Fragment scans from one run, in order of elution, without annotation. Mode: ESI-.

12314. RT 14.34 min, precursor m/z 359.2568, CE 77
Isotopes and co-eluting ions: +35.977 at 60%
mz = { 136.1002, 94.9696, 58.0130, 58.9197 };
intensity = { 100, 64, 62, 61 };

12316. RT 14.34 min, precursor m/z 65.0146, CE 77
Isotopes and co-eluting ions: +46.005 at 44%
mz = { 65.0146, 50.4381 };
intensity = { 100, 5 };

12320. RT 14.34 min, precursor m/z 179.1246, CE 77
mz = { 136.0995, 179.1245, 42.0179, 162.0982 };
intensity = { 100, 7, 5, 4 };

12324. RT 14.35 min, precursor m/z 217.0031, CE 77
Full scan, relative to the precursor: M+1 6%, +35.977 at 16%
mz = { 59.0139, 174.9929, 217.0031, 140.3945, 92.5259 };
intensity = { 100, 31, 9, 8, 7 };

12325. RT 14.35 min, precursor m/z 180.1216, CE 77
mz = { 136.0995, 137.0966, 84.9302, 81.0101, 168.8117 };
intensity = { 100, 75, 34, 33, 31 };

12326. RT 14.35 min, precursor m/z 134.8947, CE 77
mz = { 134.8946, 99.9261, 120.9938, 102.9803, 101.8729 };
intensity = { 100, 12, 6, 5, 5 };

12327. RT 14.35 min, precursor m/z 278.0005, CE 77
mz = { 61.9885, 50.7263, 69.9437, 110.1441 };
intensity = { 100, 70, 59, 58 };

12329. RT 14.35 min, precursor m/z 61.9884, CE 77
mz = { 61.9884, 45.9935 };
intensity = { 100, 7 };

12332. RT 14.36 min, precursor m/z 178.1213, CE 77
mz = { 135.0963, 136.0995, 178.1215, 42.0179, 73.0733, 114.9457 };
intensity = { 100, 25, 11, 10, 9, 7 };

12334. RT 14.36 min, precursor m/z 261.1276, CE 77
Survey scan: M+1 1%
mz = { 136.0995, 179.1249, 162.0992, 238.1279, 185.1191, 252.1494, 53.9139, 74.9080 };
intensity = { 100, 41, 10, 8, 7, 7, 6, 6 };

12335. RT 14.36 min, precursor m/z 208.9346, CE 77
mz = { 50.8048, 78.0301, 57.9611, 180.2222 };
intensity = { 100, 92, 83, 82 };

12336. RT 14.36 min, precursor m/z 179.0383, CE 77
mz = { 136.0995, 42.0179, 162.0979 };
intensity = { 100, 6, 3 };

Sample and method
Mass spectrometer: Thermo Orbitrap Exploris 240
Sample: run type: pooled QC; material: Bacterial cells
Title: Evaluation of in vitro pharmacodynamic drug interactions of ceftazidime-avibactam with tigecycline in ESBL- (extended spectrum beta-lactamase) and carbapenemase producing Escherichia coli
